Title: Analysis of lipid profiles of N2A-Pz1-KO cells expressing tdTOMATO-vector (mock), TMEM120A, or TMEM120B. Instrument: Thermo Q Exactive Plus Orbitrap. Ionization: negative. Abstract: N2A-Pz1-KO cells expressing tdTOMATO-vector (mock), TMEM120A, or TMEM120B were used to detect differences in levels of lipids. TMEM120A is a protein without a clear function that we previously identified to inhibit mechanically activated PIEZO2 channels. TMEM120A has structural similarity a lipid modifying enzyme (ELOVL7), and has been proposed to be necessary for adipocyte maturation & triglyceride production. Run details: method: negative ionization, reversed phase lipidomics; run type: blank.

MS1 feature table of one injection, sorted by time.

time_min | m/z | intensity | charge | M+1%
17.10 | 241.145 | 3.2e4 | - | -
17.10 | 613.048 | 2.5e4 | - | -
17.10 | 801.845 | 1.9e4 | - | -
17.11 | 239.129 | 7.1e4 | - | -
17.11 | 468.247 | 6.2e4 | - | -
17.11 | 316.890 | 1.9e4 | - | -
17.11 | 383.175 | 1.8e4 | - | -
17.12 | 491.869 | 2.9e4 | - | -
17.12 | 430.058 | 2.4e4 | - | -
17.12 | 259.908 | 2.1e4 | - | -
17.13 | 279.163 | 3.1e4 | - | -
17.13 | 321.924 | 2.0e4 | - | -
17.13 | 407.816 | 2.0e4 | - | -
17.14 | 432.013 | 2.7e4 | - | -
17.14 | 261.003 | 1.8e4 | - | -
17.15 | 644.960 | 3.1e4 | - | -
17.15 | 434.865 | 2.4e4 | - | -
17.15 | 455.013 | 1.9e4 | - | -
17.15 | 398.982 | 1.8e4 | - | -
17.16 | 325.004 | 1.9e4 | - | -
17.17 | 536.993 | 1.9e4 | - | -
17.17 | 342.128 | 1.7e4 | - | -
17.18 | 213.015 | 2.0e4 | - | -
17.18 | 316.060 | 2.0e4 | - | -
17.18 | 309.280 | 1.7e4 | - | -
17.18 | 412.343 | 1.7e4 | - | -
17.18 | 241.108 | 3.1e4 | - | -
17.18 | 432.953 | 2.5e4 | - | -
17.18 | 313.061 | 2.1e4 | - | -
17.18 | 371.016 | 1.8e4 | - | -
17.18 | 301.009 | 1.7e4 | - | -
17.19 | 304.971 | 2.3e4 | - | -
17.19 | 432.990 | 2.1e4 | - | -
17.20 | 475.030 | 2.4e4 | - | -
17.20 | 321.924 | 2.2e4 | - | -
17.20 | 287.150 | 1.8e4 | - | -
17.21 | 239.129 | 6.8e4 | - | -
17.21 | 248.080 | 2.2e4 | - | -
17.21 | 253.106 | 2.1e4 | - | -
17.21 | 491.895 | 1.8e4 | - | -
17.22 | 377.270 | 3.2e4 | - | -
17.22 | 498.970 | 2.6e4 | - | -
17.22 | 489.987 | 2.1e4 | - | -
17.22 | 316.921 | 2.0e4 | - | -
17.22 | 428.338 | 1.9e4 | - | -
17.22 | 328.979 | 1.9e4 | - | -
17.23 | 291.989 | 6.9e4 | - | -
17.23 | 229.181 | 2.4e4 | - | -
17.23 | 286.928 | 2.0e4 | - | -
17.23 | 327.191 | 2.0e4 | - | -
17.24 | 569.016 | 2.6e4 | - | -
17.24 | 371.905 | 2.1e4 | - | -
17.24 | 238.969 | 1.7e4 | - | -
17.25 | 285.083 | 2.7e4 | - | -
17.25 | 229.108 | 2.1e4 | - | -
17.25 | 241.983 | 2.0e4 | - | -
17.25 | 407.283 | 1.9e4 | - | -
17.25 | 235.864 | 1.9e4 | - | -
17.25 | 675.065 | 1.8e4 | - | -
17.27 | 239.095 | 5.3e4 | - | -
17.27 | 368.361 | 2.2e4 | - | -
17.27 | 407.816 | 2.1e4 | - | -
17.27 | 571.990 | 2.0e4 | - | -
17.27 | 434.865 | 2.0e4 | - | -
17.28 | 649.953 | 2.0e4 | - | -
17.28 | 591.289 | 1.9e4 | - | -
17.28 | 303.145 | 1.8e4 | - | -
17.28 | 245.103 | 1.8e4 | - | -
17.29 | 554.007 | 1.8e4 | - | -
17.29 | 478.149 | 1.8e4 | - | -
17.30 | 343.997 | 2.2e4 | - | -
17.30 | 233.043 | 1.9e4 | - | -
17.30 | 249.150 | 1.9e4 | - | -
17.30 | 379.252 | 1.8e4 | - | -
17.30 | 318.950 | 4.7e4 | - | -
17.30 | 523.331 | 2.3e4 | - | -
17.30 | 313.191 | 1.9e4 | - | -
17.30 | 210.038 | 1.8e4 | - | -
17.30 | 464.015 | 1.8e4 | - | -
17.31 | 373.275 | 2.5e4 | - | -
17.32 | 429.054 | 7.5e4 | - | -
17.32 | 264.160 | 2.6e4 | - | -
17.32 | 418.325 | 2.3e4 | - | -
17.32 | 541.338 | 2.2e4 | - | -
17.32 | 346.883 | 2.2e4 | - | -
17.32 | 300.973 | 2.1e4 | - | -
17.32 | 512.949 | 2.1e4 | - | -
17.32 | 405.924 | 2.0e4 | - | -
17.33 | 341.269 | 2.3e4 | - | -
17.33 | 261.003 | 2.2e4 | - | -
17.33 | 383.316 | 2.2e4 | - | -
17.33 | 387.004 | 2.0e4 | - | -
17.33 | 257.947 | 1.8e4 | - | -
17.34 | 321.210 | 2.2e4 | - | -
17.34 | 301.217 | 2.0e4 | - | -
17.34 | 295.228 | 1.9e4 | - | -
17.34 | 248.080 | 1.8e4 | - | -
17.35 | 289.998 | 2.7e4 | - | -
17.35 | 433.045 | 1.9e4 | - | -
17.35 | 261.134 | 1.8e4 | - | -
17.35 | 243.036 | 1.8e4 | - | -
17.35 | 439.379 | 1.7e4 | - | -
17.36 | 469.203 | 2.6e4 | - | -
17.36 | 209.079 | 2.1e4 | - | -
17.36 | 431.874 | 2.0e4 | - | -
17.36 | 293.028 | 2.0e4 | - | -
17.36 | 378.994 | 1.8e4 | - | -
17.37 | 239.096 | 4.5e4 | - | -
17.37 | 788.977 | 2.5e4 | - | -
17.37 | 279.127 | 2.2e4 | - | -
17.37 | 373.991 | 2.1e4 | - | -
17.37 | 483.218 | 1.8e4 | - | -
17.37 | 269.176 | 1.7e4 | - | -
17.38 | 371.905 | 2.3e4 | - | -
17.38 | 651.985 | 2.1e4 | - | -
17.39 | 400.953 | 6.2e4 | - | -
17.39 | 318.904 | 4.4e4 | - | -
17.39 | 319.864 | 2.5e4 | - | -
17.39 | 239.202 | 2.0e4 | - | -
17.39 | 344.127 | 1.8e4 | - | -
17.39 | 596.035 | 1.8e4 | - | -
17.40 | 400.255 | 2.2e4 | - | -
17.40 | 234.158 | 2.1e4 | - | -
17.40 | 498.170 | 1.9e4 | - | -
17.40 | 204.000 | 1.9e4 | - | -
17.41 | 349.858 | 2.7e4 | - | -
17.41 | 313.191 | 2.1e4 | - | -
17.41 | 434.865 | 2.0e4 | - | -
17.41 | 219.855 | 1.9e4 | - | -
17.41 | 523.331 | 1.8e4 | - | -
17.41 | 342.128 | 1.8e4 | - | -
17.42 | 213.113 | 2.6e4 | - | -
17.42 | 489.898 | 2.0e4 | - | -
17.42 | 432.050 | 1.8e4 | - | -
17.43 | 426.889 | 2.1e4 | - | -
17.43 | 346.260 | 1.8e4 | - | -
17.43 | 293.982 | 1.8e4 | - | -
17.43 | 432.868 | 7.5e4 | - | -
17.43 | 1053.887 | 5.5e4 | 1 | 84
17.43 | 227.129 | 2.3e4 | - | -
17.43 | 432.953 | 2.2e4 | - | -
17.43 | 242.980 | 1.9e4 | - | -
17.43 | 404.988 | 1.8e4 | - | -
17.43 | 589.003 | 1.7e4 | - | -
17.44 | 239.096 | 5.8e4 | - | -
17.44 | 283.228 | 2.2e4 | - | -
17.44 | 213.015 | 2.1e4 | - | -
17.44 | 407.007 | 1.8e4 | - | -
17.45 | 239.129 | 6.2e4 | - | -
17.45 | 871.925 | 2.6e4 | - | -
17.45 | 694.958 | 2.0e4 | - | -
17.45 | 261.038 | 1.8e4 | - | -
17.45 | 551.205 | 1.7e4 | - | -
17.46 | 285.207 | 2.4e4 | - | -
17.46 | 405.819 | 2.4e4 | - | -
17.47 | 279.163 | 3.8e4 | - | -
17.47 | 489.987 | 2.1e4 | - | -
17.47 | 431.874 | 1.9e4 | - | -
17.47 | 241.987 | 1.8e4 | - | -
17.47 | 221.852 | 1.8e4 | - | -
17.47 | 300.973 | 1.8e4 | - | -
17.48 | 341.223 | 2.4e4 | - | -
17.48 | 429.877 | 2.2e4 | - | -
17.48 | 255.103 | 1.8e4 | - | -
17.48 | 309.173 | 1.7e4 | - | -
17.49 | 526.988 | 2.0e4 | - | -
17.49 | 245.103 | 2.0e4 | - | -
17.49 | 303.972 | 1.8e4 | - | -
17.49 | 239.067 | 1.8e4 | - | -
17.50 | 244.953 | 2.3e4 | - | -
17.50 | 235.040 | 2.0e4 | - | -
17.50 | 298.247 | 1.9e4 | - | -
17.50 | 216.956 | 2.3e4 | - | -
17.50 | 511.972 | 1.7e4 | - | -
17.51 | 431.337 | 2.0e4 | - | -
17.51 | 344.127 | 1.8e4 | - | -
17.51 | 346.260 | 1.8e4 | - | -
17.52 | 531.469 | 2.3e4 | - | -
17.52 | 259.909 | 2.2e4 | - | -
17.52 | 233.043 | 2.0e4 | - | -
17.52 | 213.015 | 1.9e4 | - | -
17.52 | 616.023 | 1.9e4 | - | -
17.53 | 619.923 | 4.2e4 | - | -
17.53 | 225.186 | 2.0e4 | - | -
17.53 | 649.953 | 2.0e4 | - | -
17.53 | 402.990 | 1.8e4 | - | -
17.54 | 286.202 | 2.2e4 | - | -
17.55 | 239.129 | 7.2e4 | - | -
17.55 | 491.070 | 2.5e4 | - | -
17.55 | 303.972 | 2.0e4 | - | -
17.55 | 371.016 | 1.8e4 | - | -
17.56 | 405.301 | 5.3e4 | - | -
17.56 | 550.910 | 3.0e4 | - | -
17.56 | 548.913 | 2.1e4 | - | -
17.56 | 284.029 | 1.9e4 | - | -
17.56 | 694.958 | 1.9e4 | - | -
17.56 | 591.289 | 1.8e4 | - | -
17.56 | 239.096 | 5.1e4 | - | -
17.56 | 223.134 | 2.2e4 | - | -
17.56 | 258.931 | 1.9e4 | - | -
17.56 | 235.979 | 1.9e4 | - | -
17.56 | 510.988 | 1.8e4 | - | -
17.57 | 235.864 | 1.8e4 | - | -
17.57 | 206.942 | 1.8e4 | - | -
17.57 | 200.961 | 1.8e4 | - | -
17.58 | 201.077 | 3.0e4 | - | -
17.58 | 321.924 | 2.1e4 | - | -
17.59 | 209.079 | 2.1e4 | - | -
17.59 | 517.029 | 1.7e4 | - | -
17.61 | 213.015 | 2.3e4 | - | -
17.61 | 405.819 | 2.0e4 | - | -
17.62 | 468.282 | 2.0e4 | - | -
17.62 | 219.855 | 2.0e4 | - | -
17.62 | 259.119 | 1.7e4 | - | -
17.62 | 279.163 | 3.2e4 | - | -
17.62 | 552.907 | 2.9e4 | - | -
17.62 | 301.010 | 2.5e4 | - | -
17.63 | 263.994 | 4.7e4 | - | -
17.63 | 243.197 | 2.2e4 | - | -
17.63 | 317.053 | 2.1e4 | - | -
17.63 | 536.993 | 1.9e4 | - | -
17.63 | 225.186 | 1.8e4 | - | -
17.64 | 289.993 | 3.8e4 | - | -
17.64 | 487.927 | 2.8e4 | - | -
17.64 | 571.991 | 2.0e4 | - | -
17.64 | 300.973 | 1.8e4 | - | -
17.65 | 450.934 | 2.1e4 | - | -
17.65 | 431.874 | 2.0e4 | - | -
17.65 | 775.615 | 2.0e4 | - | -
17.65 | 286.928 | 1.9e4 | - | -
17.66 | 239.129 | 7.1e4 | - | -
17.66 | 285.207 | 2.0e4 | - | -
17.66 | 554.007 | 1.9e4 | - | -
17.66 | 426.889 | 1.8e4 | - | -
17.66 | 343.176 | 1.7e4 | - | -
17.67 | 616.023 | 1.8e4 | - | -
17.67 | 498.170 | 1.8e4 | - | -
17.68 | 344.886 | 3.6e4 | - | -
17.68 | 269.176 | 1.9e4 | - | -
17.68 | 303.972 | 1.8e4 | - | -
17.69 | 304.971 | 2.4e4 | - | -
17.69 | 626.892 | 2.2e4 | - | -
17.69 | 493.866 | 2.0e4 | - | -
17.69 | 434.865 | 1.9e4 | - | -
17.69 | 213.077 | 1.8e4 | - | -
17.69 | 345.282 | 1.8e4 | - | -
17.69 | 517.029 | 1.7e4 | - | -
17.69 | 286.202 | 1.7e4 | - | -
17.70 | 526.987 | 2.2e4 | - | -
17.72 | 319.864 | 2.2e4 | - | -
17.72 | 235.979 | 2.0e4 | - | -
17.72 | 301.217 | 1.9e4 | - | -
17.73 | 484.953 | 2.7e4 | - | -
17.73 | 290.985 | 2.6e4 | - | -
17.73 | 227.093 | 2.4e4 | - | -
17.73 | 238.969 | 1.7e4 | - | -
17.73 | 466.847 | 1.7e4 | - | -
17.74 | 269.139 | 1.9e4 | - | -
17.75 | 544.966 | 2.9e4 | - | -
17.75 | 591.289 | 2.2e4 | - | -
17.75 | 273.098 | 2.0e4 | - | -
17.75 | 216.956 | 2.4e4 | - | -
17.75 | 322.981 | 2.2e4 | - | -
17.76 | 503.206 | 2.6e4 | - | -
17.76 | 243.196 | 2.3e4 | - | -
17.76 | 571.990 | 2.1e4 | - | -
17.76 | 259.908 | 1.9e4 | - | -
17.77 | 313.061 | 2.3e4 | - | -
17.77 | 227.129 | 2.2e4 | - | -
17.77 | 313.191 | 2.0e4 | - | -
17.77 | 481.021 | 1.9e4 | - | -
17.77 | 265.963 | 1.8e4 | - | -
17.78 | 239.202 | 2.1e4 | - | -
17.78 | 529.259 | 1.8e4 | - | -
17.79 | 482.956 | 3.3e4 | - | -
17.79 | 512.949 | 2.2e4 | - | -
17.79 | 433.045 | 1.9e4 | - | -
17.79 | 209.949 | 1.9e4 | - | -
17.79 | 627.948 | 1.8e4 | - | -
17.80 | 253.145 | 2.9e4 | - | -
17.80 | 446.982 | 2.2e4 | - | -
17.80 | 342.128 | 1.8e4 | - | -
17.81 | 314.060 | 2.2e4 | - | -
17.82 | 239.129 | 6.7e4 | - | -
17.82 | 408.191 | 2.5e4 | - | -
17.82 | 213.015 | 2.4e4 | - | -
17.82 | 212.988 | 2.1e4 | - | -
17.82 | 398.982 | 2.1e4 | - | -
17.82 | 374.879 | 1.9e4 | - | -
17.82 | 273.134 | 1.9e4 | - | -
17.82 | 239.095 | 4.8e4 | - | -
17.82 | 409.067 | 2.5e4 | - | -
17.82 | 266.963 | 2.0e4 | - | -
17.82 | 378.994 | 1.7e4 | - | -
17.82 | 346.883 | 1.7e4 | - | -
17.83 | 256.978 | 3.1e4 | - | -
17.83 | 432.990 | 2.9e4 | - | -
17.83 | 510.289 | 2.2e4 | - | -
17.83 | 489.872 | 2.1e4 | - | -
17.83 | 286.202 | 1.9e4 | - | -
17.83 | 341.129 | 1.7e4 | - | -
17.84 | 320.997 | 2.5e4 | - | -
17.84 | 913.971 | 2.3e4 | - | -
17.85 | 422.937 | 2.1e4 | - | -
17.86 | 407.816 | 1.9e4 | - | -
17.86 | 383.175 | 1.8e4 | - | -
17.86 | 464.850 | 1.7e4 | - | -
17.87 | 383.317 | 2.2e4 | - | -
17.87 | 200.961 | 1.9e4 | - | -
17.87 | 344.127 | 1.9e4 | - | -
17.88 | 288.998 | 7.5e4 | - | -
17.88 | 489.987 | 1.8e4 | - | -
17.88 | 407.283 | 1.9e4 | - | -
17.89 | 316.060 | 1.9e4 | - | -
17.89 | 349.858 | 1.8e4 | - | -
17.89 | 213.014 | 1.8e4 | - | -
17.90 | 257.015 | 5.0e4 | - | -
17.90 | 239.096 | 4.7e4 | - | -
17.90 | 512.061 | 2.2e4 | - | -
17.90 | 217.108 | 2.1e4 | - | -
17.90 | 475.030 | 1.9e4 | - | -
17.90 | 526.987 | 1.9e4 | - | -
17.90 | 489.898 | 1.9e4 | - | -
17.90 | 412.343 | 1.9e4 | - | -
17.90 | 434.865 | 1.9e4 | - | -
17.90 | 548.913 | 1.8e4 | - | -
17.90 | 425.912 | 1.8e4 | - | -
17.91 | 427.972 | 7.9e4 | - | -
17.91 | 589.003 | 2.3e4 | - | -
17.91 | 285.083 | 2.0e4 | - | -
17.91 | 261.134 | 1.9e4 | - | -
17.91 | 341.109 | 1.9e4 | - | -
17.92 | 348.966 | 2.1e4 | - | -
17.92 | 286.928 | 1.7e4 | - | -
17.93 | 259.119 | 2.2e4 | - | -
17.93 | 571.991 | 2.2e4 | - | -
17.93 | 309.280 | 2.0e4 | - | -
17.93 | 315.181 | 1.9e4 | - | -
17.93 | 387.004 | 1.9e4 | - | -
17.93 | 283.228 | 1.8e4 | - | -
17.94 | 615.929 | 2.8e4 | - | -
17.94 | 229.181 | 2.0e4 | - | -
17.94 | 453.395 | 1.9e4 | - | -
17.94 | 405.819 | 1.8e4 | - | -
17.94 | 348.154 | 1.8e4 | - | -
17.94 | 264.030 | 2.3e4 | - | -
17.94 | 229.108 | 2.3e4 | - | -
17.94 | 267.160 | 2.2e4 | - | -
17.94 | 407.007 | 2.1e4 | - | -
17.94 | 242.980 | 1.9e4 | - | -
17.94 | 346.883 | 1.8e4 | - | -
17.94 | 261.038 | 1.7e4 | - | -
17.95 | 253.106 | 2.5e4 | - | -
17.95 | 616.023 | 1.9e4 | - | -
17.95 | 301.010 | 1.9e4 | - | -
17.95 | 307.027 | 1.8e4 | - | -
17.95 | 235.864 | 1.8e4 | - | -
17.96 | 372.988 | 3.9e4 | - | -
17.96 | 498.970 | 2.4e4 | - | -
17.96 | 314.060 | 2.1e4 | - | -
17.96 | 541.338 | 2.1e4 | - | -
17.96 | 503.206 | 1.9e4 | - | -
17.97 | 239.095 | 4.4e4 | - | -
17.97 | 244.953 | 2.3e4 | - | -
17.97 | 343.997 | 2.1e4 | - | -
17.98 | 480.326 | 3.5e4 | - | -
17.98 | 375.985 | 2.9e4 | - | -
17.98 | 481.021 | 2.0e4 | - | -
17.98 | 475.030 | 1.9e4 | - | -
17.98 | 411.348 | 1.9e4 | - | -
17.98 | 300.973 | 1.8e4 | - | -
17.98 | 425.912 | 1.8e4 | - | -
17.98 | 285.207 | 1.8e4 | - | -
17.98 | 261.003 | 1.7e4 | - | -
17.99 | 235.040 | 2.5e4 | - | -
18.00 | 213.015 | 1.9e4 | - | -
18.00 | 257.947 | 1.9e4 | - | -
18.00 | 225.024 | 1.8e4 | - | -
18.00 | 517.029 | 1.8e4 | - | -
18.01 | 269.088 | 2.7e4 | - | -
18.01 | 206.942 | 2.3e4 | - | -
18.01 | 313.191 | 1.9e4 | - | -
18.01 | 434.865 | 1.8e4 | - | -
18.01 | 512.061 | 2.3e4 | - | -
18.01 | 284.029 | 2.2e4 | - | -
18.01 | 285.083 | 2.0e4 | - | -
18.01 | 675.065 | 2.0e4 | - | -
18.01 | 482.297 | 2.0e4 | - | -
18.01 | 236.947 | 1.9e4 | - | -
18.01 | 402.990 | 1.8e4 | - | -
18.02 | 239.096 | 5.1e4 | - | -
18.02 | 221.852 | 1.8e4 | - | -
18.03 | 446.982 | 1.9e4 | - | -
18.04 | 491.069 | 2.5e4 | - | -
18.04 | 257.237 | 2.1e4 | - | -
18.04 | 433.045 | 1.8e4 | - | -
18.04 | 548.913 | 1.7e4 | - | -
18.05 | 239.129 | 6.8e4 | - | -
18.05 | 248.080 | 2.5e4 | - | -
18.05 | 239.970 | 2.0e4 | - | -
